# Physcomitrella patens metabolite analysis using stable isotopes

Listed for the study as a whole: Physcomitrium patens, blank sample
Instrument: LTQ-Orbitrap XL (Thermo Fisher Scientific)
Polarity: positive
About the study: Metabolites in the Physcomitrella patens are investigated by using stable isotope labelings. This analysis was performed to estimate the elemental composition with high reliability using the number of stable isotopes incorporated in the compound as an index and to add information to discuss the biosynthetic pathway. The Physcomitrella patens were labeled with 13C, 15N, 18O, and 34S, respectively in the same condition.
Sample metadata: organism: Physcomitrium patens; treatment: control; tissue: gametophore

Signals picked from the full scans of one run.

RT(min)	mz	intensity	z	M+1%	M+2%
5.90	267.119	2.5e4	-	-	-
5.90	498.131	2.4e4	-	-	-
5.90	258.119	2.2e4	-	-	-
5.90	455.080	1.9e4	-	-	-
5.90	644.179	1.8e4	-	-	-
5.90	589.217	1.4e4	-	-	-
5.93	556.164	6.6e4	-	-	-
5.93	134.081	6.4e4	-	-	-
5.93	393.081	5.6e4	-	-	-
5.93	334.053	5.2e4	-	-	-
5.93	113.000	4.8e4	-	-	-
5.93	148.055	4.7e4	-	-	-
5.93	148.053	4.5e4	-	-	-
5.93	148.072	4.2e4	-	-	-
5.93	393.090	4.1e4	-	-	-
5.93	359.076	3.7e4	-	-	-
5.93	710.235	3.6e4	-	-	-
5.93	149.057	3.6e4	-	-	-
5.93	339.092	3.3e4	-	-	-
5.93	327.140	3.0e4	-	-	-
5.93	755.142	3.0e4	-	-	-
5.93	479.012	2.9e4	-	-	-
5.93	332.967	2.8e4	-	-	-
5.93	270.967	2.8e4	-	-	-
5.93	148.041	2.5e4	-	-	-
5.93	148.048	2.4e4	-	-	-
5.93	494.348	2.3e4	-	-	-
5.93	314.108	2.3e4	-	-	-
5.93	357.250	1.7e4	-	-	-
5.93	270.118	1.5e4	-	-	-
5.93	322.172	1.4e4	-	-	-
5.95	409.111	4.1e4	-	-	-
5.95	374.129	4.0e4	-	-	-
5.95	506.172	3.9e4	-	-	-
5.95	356.166	3.2e4	-	-	-
5.95	262.109	2.9e4	-	-	-
5.95	426.101	2.8e4	-	-	-
5.95	409.157	2.7e4	-	-	-
5.95	422.153	2.6e4	-	-	-
5.95	221.113	2.6e4	-	-	-
5.95	508.154	2.3e4	-	-	-
5.95	508.188	2.0e4	-	-	-
5.95	248.088	1.8e4	-	-	-
5.95	399.090	1.6e4	-	-	-
5.95	300.059	1.6e4	-	-	-
5.95	609.999	1.6e4	-	-	-
5.95	297.040	1.4e4	-	-	-
5.95	148.269	1.4e4	-	-	-
5.95	453.027	1.4e4	-	-	-
5.95	668.224	1.4e4	-	-	-
5.98	512.023	1.1e5	-	-	-
5.98	513.031	8.9e4	-	-	-
5.98	294.003	5.9e4	-	-	-
5.98	203.103	5.8e4	-	-	-
5.98	133.061	5.7e4	-	-	-
5.98	323.977	4.9e4	-	-	-
5.98	451.030	4.7e4	-	-	-
5.98	608.089	4.3e4	1	22	-
5.98	249.108	3.5e4	-	-	-
5.98	483.069	3.3e4	-	-	-
5.98	214.082	2.7e4	-	-	-
5.98	177.100	2.7e4	-	-	-
5.98	160.080	2.6e4	-	-	-
5.98	148.074	2.6e4	-	-	-
5.98	148.045	2.4e4	-	-	-
5.98	812.230	2.2e4	-	-	-
5.98	419.975	2.2e4	-	-	-
5.98	263.101	2.0e4	-	-	-
5.98	442.167	1.9e4	-	-	-
5.98	600.039	1.7e4	-	-	-
5.98	321.014	1.7e4	-	-	-
5.98	380.609	1.4e4	-	-	-
5.98	138.512	1.3e4	-	-	-
6.01	361.134	1.2e5	-	-	-
6.01	478.126	1.0e5	2	36	-
6.01	228.544	7.0e4	-	-	-
6.01	290.076	6.9e4	2	24	-
6.01	380.108	6.6e4	-	-	-
6.01	504.041	5.8e4	-	-	-
6.01	309.129	5.5e4	-	-	-
6.01	280.995	5.4e4	-	-	-
6.01	296.134	5.1e4	-	-	-
6.01	305.159	5.0e4	-	-	-
6.01	298.564	4.7e4	-	-	-
6.01	152.588	4.5e4	-	-	-
6.01	166.053	4.3e4	-	-	-
6.01	378.161	4.2e4	-	-	-
6.01	176.107	3.7e4	-	-	-
6.01	372.119	3.7e4	-	-	-
6.01	181.071	3.3e4	-	-	-
6.01	293.063	3.1e4	-	-	-
6.01	412.050	2.9e4	-	-	-
6.01	282.087	2.8e4	-	-	-
6.01	405.098	2.8e4	-	-	-
6.01	203.053	2.7e4	-	-	-
6.01	489.115	2.6e4	-	-	-
6.01	367.064	2.5e4	-	-	-
6.01	280.085	2.4e4	-	-	-
6.01	304.168	2.3e4	-	-	-
6.01	275.053	2.2e4	-	-	-
6.01	152.576	2.1e4	-	-	-
6.01	297.064	2.0e4	-	-	-
6.01	179.128	1.7e4	-	-	-
6.01	304.172	1.6e4	-	-	-
6.01	692.086	1.5e4	-	-	-
6.04	594.109	9.3e4	-	-	-
6.04	153.083	9.1e4	-	-	-
6.04	231.098	7.9e4	-	-	-
6.04	564.214	6.1e4	-	-	-
6.04	402.129	5.8e4	-	-	-
6.04	179.055	5.5e4	-	-	-
6.04	130.083	3.9e4	-	-	-
6.04	144.573	3.4e4	-	-	-
6.04	461.188	3.2e4	-	-	-
6.04	492.192	2.9e4	-	-	-
6.04	814.282	2.6e4	-	-	-
6.04	225.016	2.4e4	-	-	-
6.04	400.030	2.2e4	-	-	-
6.04	370.074	2.2e4	-	-	-
6.04	199.025	2.1e4	-	-	-
6.04	565.156	2.0e4	-	-	-
6.04	287.135	1.5e4	-	-	-
6.07	434.187	1.1e5	1	12	-
6.07	208.030	8.6e4	2	14	-
6.07	279.988	8.2e4	-	-	-
6.07	255.108	7.5e4	-	-	-
6.07	345.139	5.4e4	-	-	-
6.07	183.086	5.4e4	-	-	-
6.07	159.025	5.3e4	-	-	-
6.07	223.081	5.2e4	-	-	-
6.07	652.230	4.7e4	1	40	-
6.07	404.669	4.3e4	-	-	-
6.07	247.140	3.3e4	-	-	-
6.07	518.219	3.1e4	-	-	-
6.07	455.116	3.1e4	-	-	-
6.07	206.102	2.7e4	-	-	-
6.07	571.163	2.4e4	-	-	-
6.07	341.108	2.4e4	-	-	-
6.07	151.039	2.3e4	-	-	-
6.07	205.071	2.2e4	-	-	-
6.07	174.100	2.1e4	-	-	-
6.07	324.014	2.0e4	-	-	-
6.07	311.097	1.7e4	-	-	-
6.07	214.092	1.6e4	-	-	-
6.07	197.066	1.4e4	-	-	-
6.10	221.066	1.4e5	1	7	6
6.10	523.187	1.1e5	-	-	-
6.10	205.082	7.3e4	-	-	-
6.10	576.099	6.7e4	-	-	-
6.10	379.088	6.4e4	-	-	-
6.10	604.220	4.7e4	-	-	-
6.10	423.090	4.3e4	-	-	-
6.10	376.145	4.1e4	-	-	-
6.10	358.134	4.0e4	-	-	-
6.10	420.162	3.8e4	-	-	-
6.10	200.044	3.7e4	-	-	-
6.10	150.020	3.6e4	-	-	-
6.10	476.161	3.2e4	-	-	-
6.10	251.034	2.7e4	-	-	-
6.10	346.134	2.6e4	-	-	-
6.10	315.103	2.4e4	-	-	-
6.10	529.117	2.2e4	-	-	-
6.10	176.092	2.2e4	-	-	-
6.10	279.119	2.1e4	-	-	-
6.10	323.097	2.0e4	-	-	-
6.10	277.032	2.0e4	-	-	-
6.10	371.102	2.0e4	-	-	-
6.10	266.123	2.0e4	-	-	-
6.10	388.109	1.6e4	-	-	-
6.10	251.062	1.6e4	-	-	-
6.10	554.176	1.6e4	-	-	-
6.14	135.040	1.1e5	-	-	-
6.14	459.146	7.6e4	-	-	-
6.14	783.217	7.5e4	-	-	-
6.14	289.057	6.6e4	-	-	-
6.14	207.585	6.2e4	-	-	-
6.14	310.113	5.5e4	-	-	-
6.14	232.980	4.4e4	-	-	-
6.14	239.076	3.9e4	-	-	-
6.14	581.192	3.6e4	-	-	-
6.14	577.209	3.0e4	-	-	-
6.14	448.166	2.9e4	-	-	-
6.14	563.182	2.5e4	-	-	-
6.14	297.093	2.4e4	-	-	-
6.14	489.193	2.2e4	-	-	-
6.14	276.970	1.9e4	-	-	-
6.14	396.035	1.4e4	-	-	-
6.14	250.092	1.4e4	-	-	-
6.14	230.946	1.3e4	-	-	-
6.17	203.150	1.0e5	-	-	-
6.17	118.086	8.3e4	-	-	-
6.17	153.076	7.5e4	-	-	-
6.17	177.067	7.2e4	-	-	-
6.17	415.131	6.4e4	-	-	-
6.17	324.115	6.0e4	-	-	-
6.17	1037.349	5.5e4	-	-	-
6.17	410.037	5.1e4	-	-	-
6.17	357.125	4.8e4	-	-	-
6.17	572.090	3.9e4	-	-	-
6.17	414.162	3.8e4	-	-	-
6.17	593.215	3.4e4	-	-	-
6.17	177.054	3.0e4	-	-	-
6.17	206.026	2.6e4	-	-	-
6.17	185.044	2.4e4	-	-	-
6.17	113.023	2.2e4	-	-	-
6.21	843.284	1.4e5	-	-	-
6.21	136.507	6.0e4	-	-	-
6.21	275.979	3.4e4	-	-	-
6.21	177.074	3.1e4	-	-	-
6.21	533.219	3.1e4	-	-	-
6.21	505.162	2.7e4	-	-	-
6.21	244.093	2.6e4	-	-	-
6.21	199.044	2.6e4	-	-	-
6.21	278.081	2.3e4	-	-	-
6.21	247.025	2.1e4	-	-	-
6.21	187.037	2.0e4	-	-	-
6.21	229.130	1.4e4	-	-	-
6.25	214.051	1.1e5	-	-	-
6.25	209.139	1.1e5	-	-	-
6.25	129.066	9.8e4	-	-	-
6.25	119.107	6.8e4	-	-	-
6.29	639.209	3.4e4	-	-	-
6.29	325.134	2.7e4	-	-	-
6.29	349.100	2.4e4	-	-	-
6.29	178.017	2.3e4	-	-	-
6.33	280.051	1.4e5	-	-	-
6.33	558.088	1.4e5	-	-	-
6.33	991.335	1.0e5	-	-	-
6.33	1018.356	9.6e4	2	75	-
6.33	423.090	9.5e4	-	-	-
6.33	1026.870	8.2e4	-	-	-
6.33	527.158	7.7e4	-	-	-
6.33	247.081	5.6e4	-	-	-
6.33	651.245	3.3e4	-	-	-
6.33	280.066	3.0e4	-	-	-
6.33	489.171	3.0e4	-	-	-
6.33	1358.469	2.3e4	-	-	-
6.37	160.097	1.4e5	-	-	-
6.37	174.076	1.2e5	-	-	-
6.37	1351.462	1.1e5	1	62	-
6.37	945.270	1.1e5	-	-	-
6.37	325.123	9.8e4	-	-	-
6.37	325.103	8.9e4	-	-	-
6.37	1171.399	5.8e4	-	-	-
6.37	885.248	5.5e4	-	-	-
6.37	325.096	4.6e4	-	-	-
6.37	325.130	4.4e4	-	-	-
6.37	325.139	3.2e4	-	-	-
6.37	325.084	2.4e4	-	-	-
6.37	325.080	2.3e4	-	-	-
6.40	280.085	1.4e5	-	-	-
6.40	960.352	1.3e5	-	-	-
6.40	783.217	1.3e5	1	65	-
6.40	1116.898	9.3e4	-	-	-
6.40	937.327	7.7e4	-	-	-
6.40	1279.445	5.6e4	-	-	-
6.40	663.220	4.6e4	-	-	-
6.40	1189.915	4.3e4	-	-	-
6.40	490.177	4.2e4	-	-	-
6.40	1287.955	3.9e4	2	108	-
6.40	1125.334	3.9e4	-	-	-
6.40	1097.373	3.6e4	2	92	-
6.40	1024.860	3.5e4	2	82	-
6.40	945.842	3.4e4	-	-	-
6.40	325.100	3.0e4	-	-	-
6.40	325.128	2.6e4	-	-	-
6.40	489.193	1.6e4	-	-	-
6.40	578.717	1.6e4	-	-	-
6.44	1035.870	1.1e5	2	71	-
6.44	712.199	1.1e5	2	57	-
6.44	723.196	1.0e5	1	28	-
6.44	271.081	7.8e4	-	-	-
6.44	1005.337	6.8e4	1	38	-
6.44	365.105	6.2e4	-	-	-
6.44	360.142	6.1e4	-	-	-
6.44	1016.347	5.0e4	2	105	-
6.44	1225.374	4.6e4	2	77	-
6.44	343.116	3.7e4	-	-	-
6.44	1347.453	3.7e4	-	-	-
6.44	1053.813	3.2e4	-	-	-
6.44	446.187	2.2e4	-	-	-
6.44	1133.337	2.2e4	-	-	-
6.44	325.144	1.9e4	-	-	-
6.44	523.161	1.8e4	-	-	-
6.44	1296.963	1.7e4	-	-	-
6.48	1125.902	1.2e5	2	82	-
6.48	1206.929	1.0e5	1	67	-
6.48	116.043	9.4e4	-	-	-
6.48	181.071	8.5e4	-	-	-
6.48	1054.316	8.2e4	2	89	-
6.48	277.092	7.7e4	-	-	-
6.48	114.151	7.1e4	-	-	-
6.48	1285.950	6.2e4	2	119	-
6.48	1215.442	5.8e4	2	131	-
6.48	1377.987	5.8e4	2	100	-
6.48	1369.975	5.7e4	-	-	-
6.48	342.139	5.7e4	-	-	-
6.48	707.222	5.2e4	-	-	-
6.48	1199.919	5.1e4	-	-	-
6.48	161.092	4.9e4	-	-	-
6.48	1080.268	4.9e4	-	-	-
6.48	1185.902	4.9e4	-	-	-
6.48	504.192	4.8e4	-	-	-
6.48	483.157	4.7e4	-	-	-
6.48	255.098	4.6e4	-	-	-
6.48	935.822	4.5e4	-	-	-
6.48	116.154	3.7e4	-	-	-
6.48	235.060	3.3e4	-	-	-
6.48	1387.002	3.3e4	-	-	-
6.48	962.279	3.3e4	-	-	-
6.48	882.754	2.8e4	-	-	-
6.48	114.263	2.4e4	-	-	-
6.48	578.761	1.6e4	-	-	-
6.48	448.166	1.5e4	-	-	-
6.48	432.171	1.5e4	-	-	-
6.52	883.759	7.7e4	2	54	-
6.52	1065.312	4.9e4	-	-	-
6.52	360.165	3.8e4	-	-	-
6.52	533.155	3.8e4	-	-	-
6.52	611.203	3.6e4	-	-	-
6.52	791.221	2.8e4	-	-	-
6.52	360.130	2.7e4	-	-	-
6.52	875.272	2.4e4	-	-	-
6.52	1294.964	2.2e4	-	-	-
6.52	360.181	2.1e4	-	-	-
6.52	278.047	1.9e4	-	-	-
6.52	1123.907	1.7e4	-	-	-
6.52	1277.439	1.7e4	-	-	-
6.52	578.735	1.6e4	-	-	-
6.52	944.336	1.4e4	-	-	-
6.52	578.771	1.4e4	-	-	-
6.55	196.059	1.0e5	-	-	-
6.55	696.224	8.6e4	-	-	-
6.55	196.060	7.8e4	-	-	-
6.55	197.063	6.4e4	-	-	-
6.55	360.160	6.0e4	-	-	-
6.55	1038.340	5.8e4	-	-	-
6.55	286.113	5.5e4	-	-	-
6.55	269.087	3.6e4	-	-	-
6.55	970.346	3.3e4	-	-	-
6.55	356.104	2.6e4	-	-	-
6.55	628.230	2.4e4	-	-	-
6.55	1049.338	2.3e4	-	-	-
6.55	1041.364	2.2e4	-	-	-
6.55	578.749	2.2e4	-	-	-
6.55	360.175	2.1e4	-	-	-
6.55	188.635	2.0e4	-	-	-
6.55	196.081	1.8e4	-	-	-
6.55	188.648	1.5e4	-	-	-
6.58	467.611	9.8e4	2	40	-
6.58	576.136	9.1e4	-	-	-
6.58	234.020	8.5e4	-	-	-
6.58	638.669	7.7e4	-	-	-
6.58	980.785	5.3e4	-	-	-
6.58	400.175	4.7e4	-	-	-
6.58	809.727	4.3e4	-	-	-
6.58	562.138	4.0e4	-	-	-
6.58	299.127	3.9e4	-	-	-
6.58	269.153	3.7e4	-	-	-
6.58	372.118	3.5e4	-	-	-
6.58	709.198	3.2e4	-	-	-
6.58	560.162	3.2e4	-	-	-
6.58	1352.465	3.0e4	-	-	-
6.58	227.106	3.0e4	-	-	-
6.58	360.134	2.7e4	-	-	-
6.58	547.145	2.5e4	-	-	-
6.58	188.638	1.9e4	-	-	-
6.58	1167.390	1.8e4	-	-	-
6.58	188.607	1.4e4	-	-	-
6.58	188.652	1.4e4	-	-	-
6.62	682.222	1.3e5	-	-	-
6.62	396.035	1.2e5	-	-	-
6.62	296.553	1.1e5	-	-	-
6.62	520.170	1.0e5	1	20	-
6.62	1059.376	8.8e4	1	46	-
6.62	1368.489	7.7e4	-	-	-
6.62	1221.429	6.4e4	-	-	-
6.62	933.208	6.4e4	-	-	-
6.62	263.087	5.5e4	-	-	-
6.62	367.082	5.5e4	-	-	-
6.62	733.262	5.3e4	-	-	-
6.62	362.097	5.1e4	-	-	-
6.62	703.194	4.4e4	-	-	-
6.62	800.722	4.4e4	-	-	-
6.62	442.040	4.2e4	1	39	-
6.62	1062.257	4.1e4	-	-	-
6.62	279.048	3.6e4	-	-	-
6.62	825.273	3.4e4	-	-	-
6.62	486.030	3.1e4	-	-	-
6.62	211.552	3.0e4	-	-	-
6.62	294.041	2.6e4	-	-	-
6.62	114.042	2.3e4	-	-	-
6.62	220.040	2.2e4	-	-	-
6.62	1107.323	1.8e4	-	-	-
6.62	576.099	1.7e4	-	-	-
6.62	342.133	1.4e4	-	-	-
6.66	700.233	8.8e4	1	29	-
6.66	686.261	5.3e4	-	-	-
6.66	166.522	4.4e4	-	-	-
6.66	351.160	3.5e4	-	-	-
